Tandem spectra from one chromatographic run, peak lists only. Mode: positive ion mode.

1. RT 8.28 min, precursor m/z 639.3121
# Dominant, >20%
527.1851, 582.2446, 583.2477
# Intermediate, 5-20%
279.1217, 293.1371, 394.0888, 395.0901, 400.3779, 444.4036, 445.4079, 488.4295, 489.4313, 526.1824, 532.4567, 639.3101
# Minor, <5%
308.1964, 338.0251, 345.1709, 359.1859, 393.0846, 401.3799, 571.2540

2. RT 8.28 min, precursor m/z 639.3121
# Dominant, >20%
582.3537, 583.3312, 621.4729
# Intermediate, 5-20%
444.4785, 488.4889, 555.3570, 571.3755, 581.5167, 620.6627
# Minor, <5%
400.4469, 445.5418, 489.5399, 492.4834, 499.2603, 513.3262, 526.3207, 527.2462, 532.5500, 551.3278, 569.3747, 603.5616, 611.5819

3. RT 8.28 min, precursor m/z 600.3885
# Dominant, >20%
497.3377, 515.3092, 565.3628, 582.3483, 583.3820
# Intermediate, 5-20%
243.0842, 261.1340, 362.2094, 409.3674, 477.3550, 498.2744, 514.4315, 531.4840, 532.4311, 547.1978, 564.3569
# Minor, <5%
215.2065, 431.3624, 459.4026, 474.4356, 479.4283, 496.4451

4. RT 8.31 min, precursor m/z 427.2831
# Dominant, >20%
303.1180, 359.1808, 371.1922, 409.3004
# Intermediate, 5-20%
357.1540, 391.2730
# Minor, <5%
132.1433, 217.1122, 267.1715, 283.1922, 285.1750, 293.1595, 301.1038, 325.2867, 339.2222, 343.2433, 353.2307, 381.4362, 383.3389, 399.3194, 410.4044, 427.2864

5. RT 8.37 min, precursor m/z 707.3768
# Dominant, >20%
605.3595, 639.2849, 651.2684, 689.4615
# Intermediate, 5-20%
555.3226, 567.2747, 571.3099, 581.3729, 583.3044, 594.4591, 619.3277, 621.3606, 623.3678, 637.4283, 649.5753, 671.4905, 688.5306
# Minor, <5%
463.4410, 499.1837, 513.2273, 576.4754, 690.5046

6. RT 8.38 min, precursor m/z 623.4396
# Dominant, >20%
547.3592, 565.3697, 605.4805
# Intermediate, 5-20%
479.3652, 555.3721, 587.4079
# Minor, <5%
411.3196, 485.4076, 487.3562, 497.2930, 499.4354, 521.3624, 537.3913, 549.4735, 554.5654, 567.2675, 579.3875, 591.5419, 595.5468, 604.6921, 606.4610, 614.3718

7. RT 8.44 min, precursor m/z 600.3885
# Dominant, >20%
409.2628, 459.3182, 497.3162, 515.3577, 565.3978, 582.4816, 583.3903
# Intermediate, 5-20%
391.2174, 415.4151, 427.3217, 433.3254, 477.3257, 479.3883, 496.6832, 498.3754, 514.4778, 516.4465, 521.3602, 532.3264, 547.2581, 564.6888, 581.5913

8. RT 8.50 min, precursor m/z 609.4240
# Dominant, >20%
551.3378, 591.4689
# Intermediate, 5-20%
465.3477, 496.3178, 541.3718
# Minor, <5%
397.2993, 411.2638, 483.3879, 510.5043, 533.3928, 540.3691, 549.5527, 553.4653, 563.5118, 565.3970, 573.3573, 577.4550, 581.5153, 590.6730, 592.5214

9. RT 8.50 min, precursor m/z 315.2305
# Dominant, >20%
149.0957, 191.0623, 219.1245, 231.0861, 241.0936, 245.1564, 259.1246, 269.1782, 296.2054, 297.1608
# Intermediate, 5-20%
125.0891, 145.0633, 147.1541, 173.0634, 185.1138, 187.0925, 189.1442, 199.1379, 227.0567, 278.1753, 283.1609, 287.2542

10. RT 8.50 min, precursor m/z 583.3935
# Dominant, >20%
497.3464, 514.3190, 515.3254, 564.6422, 565.4058
# Intermediate, 5-20%
291.0922, 307.1360, 363.1962, 375.2342, 379.2234, 431.2818, 447.2591, 458.2706, 459.2798, 481.3529, 499.3099, 513.3209, 547.3899
# Minor, <5%
429.2804, 443.2561, 495.3327, 527.3007

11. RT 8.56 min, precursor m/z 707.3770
# Dominant, >20%
571.2507, 594.4452, 605.3459, 639.2491, 651.2840, 688.5858, 689.4596
# Intermediate, 5-20%
463.3491, 499.2179, 555.3531, 567.2975, 576.4398, 581.2551, 583.2408, 593.5781, 619.3735, 621.4200, 623.3430, 637.2610, 649.2982, 671.5410
# Minor, <5%
569.3110

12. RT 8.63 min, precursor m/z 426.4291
# Dominant, >20%
132.0308, 408.3069, 409.3255
# Intermediate, 5-20%
100.1209, 370.2509, 390.3252, 394.4492
# Minor, <5%
95.0984, 123.1174, 130.1003, 144.0285, 302.1455, 304.0918, 338.2583, 342.2632, 344.2317, 358.2589, 366.2881, 368.3366, 380.3241, 391.3320, 398.2794

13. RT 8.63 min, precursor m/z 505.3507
# Dominant, >20%
177.0037, 487.3552
# Intermediate, 5-20%
145.0157, 449.2060, 469.4198, 486.5280, 488.3194, 489.0435
# Minor, <5%
194.9655, 311.3263, 381.2802, 421.2892, 437.3540, 441.4230, 445.4353, 447.2992, 459.2888, 461.3956, 463.3997, 470.3859, 473.3661, 477.2339

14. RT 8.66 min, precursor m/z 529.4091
# Dominant, >20%
381.3755, 437.4012, 455.4181, 511.4146
# Intermediate, 5-20%
473.3704
# Minor, <5%
363.3857, 399.3329, 438.0245, 472.3811, 493.3655, 512.4411

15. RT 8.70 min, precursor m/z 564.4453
# Dominant, >20%
441.2374, 495.2846, 496.2921, 497.3212, 529.3954, 546.2786, 547.4507, 564.4467
# Intermediate, 5-20%
355.0963, 357.2150, 375.2036, 395.3174, 423.2924, 428.2552, 429.2380, 439.4894, 440.3678, 478.3236, 480.3248, 481.3002, 509.2838, 528.5458

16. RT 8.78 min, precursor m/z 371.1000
# Dominant, >20%
266.9983, 285.0086, 315.1582, 355.0689
# Intermediate, 5-20%
147.0800, 149.0442, 247.0955, 259.0956, 281.0504
# Minor, <5%
99.0795, 111.0801, 135.1168, 165.0906, 179.0331, 233.0799, 251.0931, 268.9771, 299.0602, 299.0897, 339.0371, 353.1681, 353.2464

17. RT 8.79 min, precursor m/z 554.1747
# Dominant, >20%
429.2391, 430.2232, 485.3323, 486.3001, 535.3727, 536.3854
# Intermediate, 5-20%
342.1766, 359.1967, 360.1699, 361.1749, 362.1389, 371.0496, 417.2631, 418.2432, 467.4354, 484.4298, 537.4036
# Minor, <5%
341.2765, 428.3762, 468.4141, 483.4006, 518.4052

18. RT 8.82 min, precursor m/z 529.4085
# Dominant, >20%
381.3495, 437.3982, 455.4292, 511.3883
# Minor, <5%
363.4202, 399.3321, 405.2109, 438.2133, 461.3535, 469.3572, 473.3488, 493.4769, 512.2721

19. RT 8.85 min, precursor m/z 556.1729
# Dominant, >20%
373.1891, 488.3345, 537.4396, 538.4251, 539.4003
# Intermediate, 5-20%
371.1445, 420.4264, 430.2770, 431.3584, 432.4093, 472.3332, 487.3640, 492.3987, 495.5070, 496.3538, 497.1749, 498.4396, 499.4823, 507.4960, 512.4625, 520.4393, 521.3004

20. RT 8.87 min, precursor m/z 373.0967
# Dominant, >20%
268.9955, 287.0059, 357.0666
# Intermediate, 5-20%
235.0958, 266.9990, 267.9983, 283.0468, 283.2618, 284.2670, 285.0087, 286.0098, 355.1888
# Minor, <5%
100.9186, 149.0446, 158.9404, 188.9433, 250.9680, 283.1260, 289.1414, 301.0566, 324.3294, 341.0322

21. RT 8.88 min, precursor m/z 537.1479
# Dominant, >20%
469.2873, 518.4293, 519.3632
# Intermediate, 5-20%
184.0256, 234.1064, 345.2101, 401.1443, 413.2231, 451.3005, 453.3796, 467.3264, 468.3645, 477.4428, 481.2999, 491.4266, 496.4327, 501.4619, 520.2319, 527.7809
# Minor, <5%
465.2678, 479.3188, 509.4002

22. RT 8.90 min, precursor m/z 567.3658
# Dominant, >20%
135.1165, 157.0853, 293.1376, 355.1895, 363.1790, 373.1990, 375.1786, 413.2302, 431.2410, 481.2914, 499.3001, 549.2729, 549.3569, 567.3605
# Intermediate, 5-20%
275.1267, 277.1422, 345.1692, 357.1974, 374.2021, 411.2523, 425.2285, 443.2400

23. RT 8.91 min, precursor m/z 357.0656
# Dominant, >20%
268.9954, 287.0059, 357.0669
# Intermediate, 5-20%
266.9982, 267.9983, 285.0085, 286.0087, 301.1422
# Minor, <5%
163.0392, 217.0858, 219.1010, 228.2296, 235.0952, 269.9803, 270.9745, 273.1460, 283.1325, 338.3389, 338.3736, 339.1583, 339.1953, 341.0359

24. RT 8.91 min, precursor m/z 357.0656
# Dominant, >20%
267.0352, 267.9835, 269.0168, 286.9207, 301.1875, 339.2258
# Intermediate, 5-20%
217.0637, 265.2953, 270.1467, 271.1641, 273.0462, 283.1417, 289.2567, 299.1823, 321.1982, 324.3590, 325.3040, 329.3199, 338.3145, 341.1844
# Minor, <5%
233.1115, 235.1505

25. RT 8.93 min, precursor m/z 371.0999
# Dominant, >20%
266.9984, 285.0087, 355.0691
# Intermediate, 5-20%
149.0449, 281.0502, 299.0612
# Minor, <5%
103.9194, 112.8531, 121.0219, 247.0964, 268.7356, 268.9779, 307.9926, 339.0385, 345.3819

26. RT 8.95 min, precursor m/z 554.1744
# Dominant, >20%
372.0446, 486.3766, 487.3313, 495.3603, 511.4838, 519.5249, 536.6041, 537.4266
# Intermediate, 5-20%
362.2820, 363.1719, 371.2350, 418.3830, 419.2812, 430.5114, 431.4554, 485.3839, 496.4583, 498.7407, 499.4247, 513.3867, 520.2972, 538.2936

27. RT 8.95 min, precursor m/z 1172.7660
# Dominant, >20%
761.5655, 906.6716, 1005.7145, 1027.6917
# Intermediate, 5-20%
394.2403, 539.3875, 555.3388, 634.3991, 700.4608, 779.5088, 860.6326, 884.5878, 920.7870, 1045.7030, 1073.7211, 1154.8009
# Minor, <5%
412.3813, 573.4636, 662.5486, 888.6967, 928.7129, 1144.8173

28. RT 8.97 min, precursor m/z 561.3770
# Dominant, >20%
176.9918
# Intermediate, 5-20%
144.9746, 251.0410, 543.4069
# Minor, <5%
117.0292, 367.2987, 385.3874, 487.3541, 493.2968, 505.3219, 542.4344

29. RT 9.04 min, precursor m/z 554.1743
# Dominant, >20%
485.3674, 486.4182, 498.3222, 535.4679, 536.4636
# Intermediate, 5-20%
167.0390, 318.2539, 341.2405, 359.2370, 361.2902, 362.2671, 371.1431, 417.3927, 418.3536, 429.2822, 430.2739, 484.4948, 497.3148, 518.4987, 537.5724
# Minor, <5%
342.2194, 468.3985

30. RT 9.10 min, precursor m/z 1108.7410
# Dominant, >20%
643.4200, 661.3549, 1090.6954, 1108.7296
# Intermediate, 5-20%
717.2238, 799.5081, 943.7148, 1040.6465, 1064.7650, 1072.8634, 1076.6727
# Minor, <5%
592.4376, 625.4766, 627.4157, 662.3316, 830.6351, 1037.5974, 1039.6140, 1046.7971, 1050.6112, 1054.3279, 1080.7125

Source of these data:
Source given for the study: soil microbial community
MS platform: LTQ Orbitrap Velos Pro
Preparation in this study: Soil extracted with MPLEx (chloroform/methanol/water); lipid layer analysed by reversed-phase LC-MS/MS (CSH C18, 34 min gradient) on an LTQ Orbitrap Velos Pro, positive mode, HCD and CID.
Time: 0 min after wet-up
Treatment: dry soil, no rewetting
Material: arid grassland soil
Method: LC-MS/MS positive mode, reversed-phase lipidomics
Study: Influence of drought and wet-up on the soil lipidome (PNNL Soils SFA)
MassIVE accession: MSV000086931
